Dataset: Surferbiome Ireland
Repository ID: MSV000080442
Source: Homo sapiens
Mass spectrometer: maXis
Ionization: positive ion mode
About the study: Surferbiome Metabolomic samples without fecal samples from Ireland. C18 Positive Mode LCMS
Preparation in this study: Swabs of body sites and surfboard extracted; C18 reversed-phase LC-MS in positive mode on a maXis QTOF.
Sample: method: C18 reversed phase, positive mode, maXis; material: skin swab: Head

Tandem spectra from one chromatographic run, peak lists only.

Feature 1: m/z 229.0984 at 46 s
94.9097,0.17; 101.9834,0.20; 108.0474,0.32; 111.9456,0.16; 124.0866,0.15; 128.9428,0.23; 129.9628,0.18; 141.9690,0.16; 149.1003,0.18; 159.9741,0.18; 167.0323,0.19; 169.0862,0.16; 170.0413,0.24; 181.9631,0.24; 184.1218,0.18; 185.1617,0.17; 187.1008,0.19; 192.9455,0.19; 193.9713,0.17; 205.1265,0.17; 210.9265,0.16; 229.0967,1.00

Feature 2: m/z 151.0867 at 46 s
84.9617,0.13; 89.0630,0.46; 98.9805,0.41; 101.0480,0.49; 110.0086,0.62; 113.9393,0.49; 113.9760,0.60; 117.0911,0.30; 125.9581,0.48; 128.9654,0.52; 132.0104,0.66; 133.9658,0.31; 135.0493,0.57; 135.0992,0.99; 141.0444,0.14; 141.9571,0.51; 146.0320,1.00

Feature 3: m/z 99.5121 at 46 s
76.1061,0.22; 77.9975,0.28; 87.0030,1.00; 88.0031,0.26; 88.0230,0.18; 89.0030,0.19; 90.0045,0.21; 96.0092,0.48; 97.0092,0.30; 98.0060,0.20

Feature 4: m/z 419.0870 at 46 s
108.0421,0.93; 165.0906,0.71; 174.8995,0.74; 184.0598,0.83; 205.0810,0.74; 221.0751,0.80; 223.0954,0.69; 227.0498,0.71; 229.0370,0.81; 239.1029,0.97; 245.0347,0.64; 248.1500,0.66; 254.0339,0.71; 263.1276,0.86; 284.0618,0.86; 287.1019,0.71; 290.0668,0.71; 299.1559,1.00; 307.0289,0.63; 371.0316,0.70; 393.0162,0.83; 401.1164,0.66

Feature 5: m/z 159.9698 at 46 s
90.9512,0.25; 97.0597,0.30; 98.0434,0.31; 99.0458,0.36; 100.0872,0.27; 111.0431,0.18; 113.0631,0.25; 113.9631,0.31; 123.0386,0.31; 123.0789,0.22; 125.0562,0.19; 125.9916,0.22; 127.0806,0.21; 136.9549,0.19; 137.0293,0.18; 138.0305,0.23; 140.9547,0.19; 141.0585,0.32; 141.0922,1.00; 141.9642,0.24; 143.0535,0.25; 159.9679,0.95

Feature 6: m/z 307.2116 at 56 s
121.0152,0.39; 130.0986,0.31; 132.1039,0.22; 137.0076,0.23; 138.0105,0.24; 151.0971,0.33; 153.0020,0.33; 153.9991,0.22; 155.0318,0.29; 159.0985,0.25; 171.0161,0.56; 182.1202,0.28; 183.0953,0.26; 190.9706,0.23; 192.0792,0.23; 201.0809,0.30; 217.0880,0.23; 223.1190,0.60; 225.1425,0.26; 239.1078,0.71; 305.2477,0.28; 307.2095,1.00

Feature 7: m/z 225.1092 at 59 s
95.0859,0.22; 105.0370,0.16; 112.0886,0.16; 129.1007,0.20; 133.0996,0.26; 137.0617,0.17; 153.0189,0.19; 161.0670,0.23; 167.0709,0.21; 169.0808,0.05; 175.0097,0.21; 177.9674,0.17; 180.0605,0.17; 181.1558,0.12; 183.0631,0.23; 185.9847,0.21; 186.0281,0.20; 191.0283,0.21; 204.0487,0.18; 209.1085,0.14; 211.0215,0.13; 225.1082,1.00

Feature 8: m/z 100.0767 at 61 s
99.0813,0.27; 100.0414,0.49; 100.0753,1.00; 100.1110,0.55

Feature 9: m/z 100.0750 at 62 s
83.0106,0.84; 100.0777,1.00

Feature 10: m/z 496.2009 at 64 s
87.0410,0.19; 99.0596,0.19; 132.0971,0.16; 170.0593,0.21; 185.0562,0.18; 185.0792,1.00; 194.0597,0.16; 197.0774,0.19; 225.1188,0.17; 227.0946,0.20; 228.0932,0.16; 239.0936,0.17; 241.1018,0.16; 258.0127,0.21; 267.1248,0.19; 281.1010,0.26; 283.1035,0.23; 286.9367,0.16; 317.1208,0.30; 346.1054,0.16; 348.1275,0.17; 443.1578,0.16

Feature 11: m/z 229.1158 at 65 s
87.1004,0.47; 95.0821,0.50; 103.9236,0.41; 107.0452,0.55; 114.0926,0.44; 129.0511,0.48; 132.1062,0.38; 135.0862,0.56; 141.0585,0.49; 149.0638,0.52; 153.0633,0.09; 155.1113,0.44; 157.1185,0.42; 176.9718,0.64; 180.0820,0.34; 183.1089,1.00; 194.0902,0.63; 198.1098,0.41; 204.9784,0.34; 210.1504,0.44; 214.0936,0.53; 223.1012,0.39

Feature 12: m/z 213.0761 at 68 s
94.0961,0.31; 95.0879,0.26; 100.0732,0.33; 114.0969,0.28; 125.0561,0.50; 132.0902,0.35; 135.0492,0.32; 137.0618,0.36; 148.0293,0.33; 151.0378,0.28; 153.0572,0.37; 155.0689,0.32; 165.0530,0.29; 177.1093,0.30; 183.0309,0.27; 194.0736,0.35; 195.0621,0.26; 195.1231,1.00; 195.1606,0.33; 196.0586,0.32; 200.0956,0.34; 209.7673,0.43

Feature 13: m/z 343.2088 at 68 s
91.0570,0.14; 99.0398,0.17; 102.0917,0.12; 133.0905,0.17; 147.0442,0.11; 153.0583,0.12; 157.0845,0.12; 162.9672,0.16; 166.1009,0.11; 177.0088,0.14; 181.0489,0.11; 182.0774,0.13; 183.0992,1.00; 184.1035,0.26; 185.0156,0.14; 215.0574,0.12; 230.0668,0.13; 239.1304,0.12; 259.0611,0.14; 309.0836,0.15; 327.1981,0.12; 328.2109,0.12

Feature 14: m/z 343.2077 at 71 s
133.0905,0.09; 143.1033,0.10; 157.0827,0.10; 181.0475,0.09; 181.0833,0.13; 182.0559,0.07; 182.0854,0.10; 183.1002,1.00; 184.1035,0.09; 193.0447,0.09; 198.0817,0.09; 205.0922,0.10; 211.1024,0.10; 213.1986,0.07; 229.0578,0.08; 246.0562,0.07; 247.0519,0.10; 279.1579,0.07; 299.0113,0.09; 299.0697,0.08; 325.0566,0.10; 326.0142,0.08

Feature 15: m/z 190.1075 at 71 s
110.0648,0.93; 113.0536,0.47; 115.0778,0.45; 130.0905,1.00; 132.1062,0.49; 135.0376,0.50; 137.0292,0.42; 137.0571,0.67; 139.9792,0.56; 143.9988,0.88; 149.9631,0.45; 155.0682,0.72; 160.0670,0.41; 162.0094,0.41; 166.0368,0.42; 166.1137,0.46; 167.9774,0.88; 172.1420,0.43; 172.9489,0.43; 173.0810,0.73; 174.0879,0.71; 175.1018,0.42

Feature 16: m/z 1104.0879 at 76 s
181.0851,0.26; 183.0998,1.00; 184.1041,0.35; 185.0400,0.16; 203.0478,0.16; 241.1019,0.14; 267.1119,0.17; 344.1447,0.14; 434.9734,0.17; 457.1259,0.12; 501.1616,0.17; 618.8297,0.11; 671.9956,0.10; 698.9848,0.16; 737.9518,0.10; 789.1880,0.12; 791.9826,0.10; 813.0374,0.12; 882.4293,0.15; 908.8182,0.12; 944.0132,0.15; 1100.1368,0.14

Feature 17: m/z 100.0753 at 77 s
81.0714,0.31; 100.0760,1.00

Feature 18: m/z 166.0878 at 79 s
95.0820,0.70; 107.0883,0.91; 109.0628,1.00; 125.0538,0.81; 130.0941,0.78; 131.0709,0.94; 139.0681,0.69; 144.0011,0.86; 149.0589,0.92; 149.0838,0.77; 151.0947,0.70; 155.0295,0.27; 155.0692,0.59; 156.9561,0.52

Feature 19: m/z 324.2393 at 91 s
98.9863,0.49; 110.9486,0.53; 115.0727,0.64; 124.0310,0.45; 138.0548,0.46; 165.0903,0.53; 170.0928,0.56; 183.1003,0.45; 194.0235,0.50; 205.1090,0.46; 212.8532,0.51; 216.0436,0.74; 223.1229,0.79; 224.1175,0.56; 245.0623,0.60; 248.0869,0.60; 263.0981,0.45; 265.0168,0.56; 307.2076,1.00; 308.2154,0.60; 309.2281,0.53; 309.2720,0.45

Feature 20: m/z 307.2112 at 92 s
117.0953,0.34; 121.0130,0.36; 137.0083,0.35; 144.1046,0.39; 150.0678,0.37; 154.0016,0.41; 155.0221,0.32; 157.0508,0.35; 171.0142,0.48; 173.0090,0.30; 181.8119,0.32; 195.0634,0.35; 202.0772,0.32; 221.1221,0.35; 224.1147,0.32; 225.0978,0.34; 239.1171,0.30; 255.1278,0.35; 279.0150,0.34; 289.2038,0.51; 305.1575,0.37; 307.2138,1.00

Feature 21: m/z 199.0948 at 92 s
95.0471,0.58; 99.0417,0.54; 105.0615,0.53; 106.9917,0.19; 121.0626,0.25; 140.0450,0.43; 141.0588,0.53; 145.0478,0.50; 146.9622,0.57; 153.0927,0.34; 154.1571,0.37; 159.9689,0.30; 163.0661,0.62; 173.0822,0.30; 177.9807,0.23; 180.0872,0.31; 181.0871,0.53; 183.0631,0.33; 183.1017,1.00; 183.1357,0.49; 187.7864,0.54; 199.0969,0.89

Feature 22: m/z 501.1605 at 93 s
129.0533,0.34; 137.0594,0.35; 181.0863,0.26; 182.0881,0.27; 183.1014,0.95; 184.1000,0.37; 191.1025,0.28; 195.0717,0.31; 201.0555,0.30; 257.0492,0.25; 263.0951,0.27; 281.1308,0.39; 297.0997,0.42; 301.1255,0.43; 303.1364,0.25; 405.0750,0.36; 409.0977,0.25; 411.1629,0.28; 456.1315,0.33; 475.1283,0.32; 499.1339,0.28; 501.1638,1.00

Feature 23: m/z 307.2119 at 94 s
95.0840,0.48; 101.0599,0.44; 117.0910,0.43; 121.0166,0.54; 155.0073,0.48; 169.0834,0.49; 171.0111,0.81; 172.0091,0.85; 173.1529,0.42; 187.0952,0.47; 195.0718,0.46; 206.0070,0.53; 206.1069,1.00; 213.1493,0.45; 221.1044,0.48; 222.1194,0.46; 223.1249,0.44; 224.1131,0.45; 239.1158,0.60; 264.9168,0.54; 278.7330,0.58; 307.2112,0.56

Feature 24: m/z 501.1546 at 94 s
115.1141,0.32; 145.0503,0.29; 175.1439,0.38; 195.0495,0.25; 197.0786,0.28; 212.1294,0.23; 219.0078,0.24; 225.1138,0.23; 270.1482,0.19; 277.0397,0.24; 292.0742,0.18; 298.1252,0.25; 329.1551,0.20; 330.1368,0.24; 339.2317,0.27; 345.8280,0.19; 384.1329,0.26; 385.1309,0.21; 482.9597,0.27; 485.3435,0.23; 498.2108,0.20; 501.1578,1.00

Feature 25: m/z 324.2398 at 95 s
97.0616,1.00; 105.0676,0.52; 121.0079,0.47; 132.1038,0.53; 154.0041,0.54; 155.0171,0.53; 168.1412,0.43; 171.0197,0.49; 180.9953,0.43; 225.1127,0.43; 238.9520,0.47; 239.1124,0.82; 264.1278,0.45; 265.0429,0.55; 265.1043,0.50; 287.1823,0.48; 289.2409,0.45; 305.3206,0.54; 306.2244,0.43; 307.2109,0.58; 308.2034,0.48; 309.2286,0.54

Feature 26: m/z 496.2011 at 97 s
167.0717,0.38; 178.0562,0.20; 182.0585,0.20; 185.0807,1.00; 186.0795,0.26; 208.0920,0.23; 213.0737,0.24; 223.1069,0.25; 225.1126,0.20; 226.9955,0.23; 227.0868,0.21; 228.0959,0.26; 239.1179,0.22; 251.0925,0.20; 311.1043,0.37; 319.0561,0.25; 331.8615,0.27; 337.1203,0.24; 348.1345,0.21; 354.1428,0.29; 408.9969,0.20; 458.0819,0.21

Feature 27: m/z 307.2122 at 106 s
101.0619,0.35; 118.9937,0.39; 121.0154,0.66; 127.1050,0.39; 137.0098,0.50; 137.0966,0.36; 153.0035,0.57; 154.0040,0.37; 154.9899,0.49; 155.0146,0.35; 193.0916,0.34; 205.0067,0.41; 221.1073,0.38; 223.1145,0.43; 239.1126,0.55; 243.1245,0.37; 245.0468,0.47; 245.1060,0.40; 261.0676,0.36; 265.0475,0.51; 305.1555,0.55; 307.2089,1.00

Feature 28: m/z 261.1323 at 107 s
107.0830,0.29; 113.0608,0.22; 114.8667,0.24; 123.1163,0.27; 125.0983,0.24; 149.1025,0.29; 156.0683,0.21; 157.1024,0.25; 165.0827,0.25; 167.0732,0.24; 175.0728,0.20; 202.0630,0.21; 209.1170,0.20; 219.0930,0.20; 225.1587,0.25; 226.1099,0.26; 227.1285,0.48; 237.0671,0.23; 242.1089,0.22; 242.1769,0.21; 246.1216,0.21; 261.1317,1.00

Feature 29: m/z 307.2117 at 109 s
86.0959,0.23; 118.0878,0.35; 121.0146,0.40; 127.0827,0.25; 137.0061,0.22; 138.0106,0.22; 153.0977,0.28; 167.0759,0.29; 171.0151,0.41; 172.0117,0.26; 179.0670,0.28; 185.0832,0.24; 191.0806,0.25; 195.0607,0.37; 223.1174,0.47; 225.2142,0.21; 238.0527,0.21; 240.1089,0.21; 244.9754,0.21; 252.1310,0.24; 271.1424,0.24; 307.2118,1.00

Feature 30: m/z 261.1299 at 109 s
96.0498,0.17; 101.0579,0.14; 105.0738,0.18; 119.0849,0.17; 130.0488,0.17; 133.0974,0.14; 134.0439,0.21; 174.9493,0.15; 176.9612,0.15; 181.1264,0.15; 185.0832,0.16; 193.1055,0.21; 199.0846,0.16; 205.0694,0.17; 220.0564,0.14; 224.1326,0.16; 226.1130,0.18; 227.1305,0.19; 233.0645,0.17; 235.0443,0.17; 242.1752,0.19; 261.1333,1.00
